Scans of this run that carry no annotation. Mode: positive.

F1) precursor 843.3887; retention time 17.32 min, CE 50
843.6169	100
2607.3965	50
5148.0771	60

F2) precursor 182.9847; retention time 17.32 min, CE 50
44.6463	100
49.6429	84
72.3776	98
138.2237	80
147.1478	98
150.8056	93

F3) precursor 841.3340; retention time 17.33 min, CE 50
553.3168	49
654.3632	97
767.4393	100

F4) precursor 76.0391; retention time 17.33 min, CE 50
76.0392	100

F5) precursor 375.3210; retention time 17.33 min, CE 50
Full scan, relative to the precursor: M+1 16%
93.1428	100
136.6243	94

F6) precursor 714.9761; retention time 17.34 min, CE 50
412.9814	77
433.2749	65
447.2060	66
471.2957	76
473.8886	67
476.5382	66
480.2745	84
512.0986	70
546.0803	63
573.6747	69
576.7680	75
603.9850	68
604.3928	74
617.1792	100
646.4183	63
678.2430	68

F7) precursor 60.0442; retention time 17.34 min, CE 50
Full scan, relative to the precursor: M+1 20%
42.0338	2
43.0178	33
60.0443	100

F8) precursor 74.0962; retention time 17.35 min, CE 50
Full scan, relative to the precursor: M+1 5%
46.0650	11
74.0963	100

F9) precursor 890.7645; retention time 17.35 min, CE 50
549.3265	87
654.3623	100
866.4890	79
883.5189	92

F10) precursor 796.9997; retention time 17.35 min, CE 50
792.6418	100

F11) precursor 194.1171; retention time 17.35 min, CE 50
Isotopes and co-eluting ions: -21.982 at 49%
58.0651	23
107.0488	19
135.0439	100
194.1172	48

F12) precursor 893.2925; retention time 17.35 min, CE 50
470.8536	63
604.0753	73
893.2912	100

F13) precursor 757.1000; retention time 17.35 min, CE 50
436.1581	100

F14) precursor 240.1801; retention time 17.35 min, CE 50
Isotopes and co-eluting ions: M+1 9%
50.5577	92
65.4978	98
87.2858	85
97.7810	92
148.1605	90
220.3604	96
225.0872	100

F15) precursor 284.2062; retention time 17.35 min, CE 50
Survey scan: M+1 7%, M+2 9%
57.0819	84
61.6033	85
81.9525	81
85.7944	98
112.4067	100

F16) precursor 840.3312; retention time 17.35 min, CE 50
110.0713	100
120.0811	34
129.1024	39
488.7670	29
704.7178	28
831.2717	34

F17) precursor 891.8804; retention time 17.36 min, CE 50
93.0445	11
110.0710	100
120.0809	26
129.1025	31

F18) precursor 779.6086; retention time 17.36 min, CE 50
697.8069	100

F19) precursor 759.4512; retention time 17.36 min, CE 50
489.9618	47
753.7075	100

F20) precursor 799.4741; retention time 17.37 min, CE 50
637.2621	67
794.9896	100

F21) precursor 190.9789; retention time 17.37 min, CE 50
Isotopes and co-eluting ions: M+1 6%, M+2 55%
55.0165	55
88.8794	45
105.9632	100
163.0431	51

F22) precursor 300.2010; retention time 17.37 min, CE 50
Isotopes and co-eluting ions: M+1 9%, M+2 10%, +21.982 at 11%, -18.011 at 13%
69.1419	53
92.8076	57
94.0685	72
221.2466	54
228.4211	100
268.5037	70

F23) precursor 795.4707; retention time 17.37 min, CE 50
103.0461	80
104.6220	86
145.6965	80
230.7946	100
431.8368	73

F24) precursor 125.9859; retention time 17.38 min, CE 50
45.4235	27
46.2742	28
70.7883	29
81.1488	26
108.0446	100

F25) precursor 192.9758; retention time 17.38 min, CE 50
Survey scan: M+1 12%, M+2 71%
44.8377	73
58.7109	89
62.6756	100
70.4475	85
73.1409	84
79.1200	88
107.9594	89
182.6131	95

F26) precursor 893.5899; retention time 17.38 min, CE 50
632.5416	100

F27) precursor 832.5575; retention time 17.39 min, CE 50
94.0683	30
110.0711	100
120.0806	54
266.8002	37
544.1539	28
796.4936	31

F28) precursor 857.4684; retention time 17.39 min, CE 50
725.9312	100

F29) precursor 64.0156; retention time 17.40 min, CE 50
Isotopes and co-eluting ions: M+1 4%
43.6917	100
45.6448	93
53.9432	98

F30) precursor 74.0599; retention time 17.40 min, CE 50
46.0650	100
74.0602	8

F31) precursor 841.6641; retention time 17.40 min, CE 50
485.9135	93
758.4443	100

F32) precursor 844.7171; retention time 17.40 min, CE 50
505.2942	100

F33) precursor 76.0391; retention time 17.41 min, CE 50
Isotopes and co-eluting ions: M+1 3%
76.0393	100

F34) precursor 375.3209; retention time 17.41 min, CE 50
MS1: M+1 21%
54.5931	91
70.9716	84
360.0563	100

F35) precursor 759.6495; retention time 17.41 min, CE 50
762.1391	85
5780.7769	100

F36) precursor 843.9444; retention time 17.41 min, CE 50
455.6227	100

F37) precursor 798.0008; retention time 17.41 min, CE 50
84.0805	64
86.0964	45
110.0712	100
120.0808	35
149.0494	30
150.0247	29
211.2386	27
279.2854	25
387.8574	30
445.4966	30

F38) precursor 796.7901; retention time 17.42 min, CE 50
484.8219	84
552.3925	100

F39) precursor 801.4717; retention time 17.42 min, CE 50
84.0805	58
86.0966	55
110.0708	100
180.0668	48

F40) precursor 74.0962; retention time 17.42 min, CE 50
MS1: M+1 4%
46.0650	10
74.0963	100

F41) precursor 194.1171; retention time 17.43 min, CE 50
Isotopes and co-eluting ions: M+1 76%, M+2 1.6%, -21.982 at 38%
58.0651	23
96.9449	7
107.0493	17
135.0440	100
194.1173	40

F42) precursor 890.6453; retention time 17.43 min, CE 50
584.3223	100

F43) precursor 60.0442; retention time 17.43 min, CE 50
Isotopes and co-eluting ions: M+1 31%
42.0337	1
43.0177	32
60.0443	100

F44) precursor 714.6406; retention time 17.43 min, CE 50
1624.2501	96
1874.2236	87
2252.2490	84
2292.1353	79
3848.6272	100

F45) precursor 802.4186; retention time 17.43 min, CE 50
84.0806	41
90.9371	43
110.0713	100
129.1009	36
164.1399	36
568.3282	43
633.7297	37

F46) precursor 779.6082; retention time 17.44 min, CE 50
793.9902	85
1808.5380	100

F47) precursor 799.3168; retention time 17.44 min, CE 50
405.9213	92
457.1202	81
504.3120	99
639.1752	100

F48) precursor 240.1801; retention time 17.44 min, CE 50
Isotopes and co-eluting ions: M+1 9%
57.5044	79
71.3426	81
130.7910	93
139.9909	100
191.5101	87

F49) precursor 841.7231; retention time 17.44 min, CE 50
528.2430	100
788.1903	90

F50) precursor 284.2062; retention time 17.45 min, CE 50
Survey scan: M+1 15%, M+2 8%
86.0149	97
161.5509	85
186.4137	95
196.6700	100
261.5048	98
278.0640	90

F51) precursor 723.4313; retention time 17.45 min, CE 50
91.9021	90
110.0716	100
122.4077	73
129.1024	87
288.6075	91

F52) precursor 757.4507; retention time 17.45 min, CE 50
84.0805	100
86.0961	53
110.0713	97
129.1016	61
189.9961	49
216.1297	52

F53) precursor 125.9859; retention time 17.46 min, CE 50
83.4233	47
93.7378	49
108.0443	100

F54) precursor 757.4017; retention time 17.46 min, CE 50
84.0808	47
110.0714	100
442.4568	32
621.8325	31

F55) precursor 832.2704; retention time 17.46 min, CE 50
110.0713	100
120.0808	61
247.1765	57
260.9108	55
319.0311	51
550.2009	60
748.9035	66

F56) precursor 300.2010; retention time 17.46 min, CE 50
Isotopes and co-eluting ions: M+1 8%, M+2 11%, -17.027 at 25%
59.2696	88
87.2691	80
115.9602	86
129.8826	90
146.8105	100
168.4908	80
170.5221	87
246.6700	88

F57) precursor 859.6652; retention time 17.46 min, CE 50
171.7415	80
203.2436	77
210.5428	81
671.9470	100

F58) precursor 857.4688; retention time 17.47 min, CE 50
440.6517	100

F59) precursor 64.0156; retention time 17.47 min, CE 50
41.9271	100

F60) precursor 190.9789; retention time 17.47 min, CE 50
65.0395	36
102.0105	41
105.9628	100
134.0064	40
136.8816	36

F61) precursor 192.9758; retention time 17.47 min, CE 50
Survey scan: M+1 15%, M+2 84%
107.9600	100
133.3862	82

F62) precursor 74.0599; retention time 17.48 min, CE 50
46.0650	100
74.0600	6

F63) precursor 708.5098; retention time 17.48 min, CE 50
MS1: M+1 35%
130.8796	23
234.8391	28
327.0783	70
330.8246	23
383.1398	63
439.2043	68
495.2647	100
551.3277	96
607.3933	37

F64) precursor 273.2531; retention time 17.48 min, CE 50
99.8527	50
167.0722	64
180.0809	100
234.9728	54

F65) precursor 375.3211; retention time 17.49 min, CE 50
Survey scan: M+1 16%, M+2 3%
129.6576	86
159.5468	86
174.0345	100
251.3026	91

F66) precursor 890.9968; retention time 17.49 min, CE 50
482.5482	100
771.3361	93

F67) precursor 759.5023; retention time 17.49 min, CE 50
1391.4907	75
5333.2388	100

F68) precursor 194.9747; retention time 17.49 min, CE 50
45.0334	100
89.0599	19
93.9980	14

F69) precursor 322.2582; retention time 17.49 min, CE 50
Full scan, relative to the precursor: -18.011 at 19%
177.7868	89
279.4591	87
290.1974	100

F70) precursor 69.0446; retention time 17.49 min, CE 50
43.4219	11
44.9752	15
54.9094	13
69.0446	100

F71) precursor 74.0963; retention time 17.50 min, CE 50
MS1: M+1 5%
46.0650	11
74.0963	100

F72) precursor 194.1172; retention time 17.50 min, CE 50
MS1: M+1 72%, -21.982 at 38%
58.0651	30
107.0493	19
135.0438	100
194.1168	56

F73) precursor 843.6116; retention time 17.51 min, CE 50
110.0712	100
228.4321	28
285.4010	20
455.8458	23
538.8643	22

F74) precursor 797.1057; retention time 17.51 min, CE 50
84.0808	42
86.9369	25
110.0711	100
786.1643	27

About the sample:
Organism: Homo sapiens (uninfected)
Acquired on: Thermo Orbitrap Exploris 240
Material: red blood cells
Health: uninfected
Dose: 41 µM
Time: 8 h
Sample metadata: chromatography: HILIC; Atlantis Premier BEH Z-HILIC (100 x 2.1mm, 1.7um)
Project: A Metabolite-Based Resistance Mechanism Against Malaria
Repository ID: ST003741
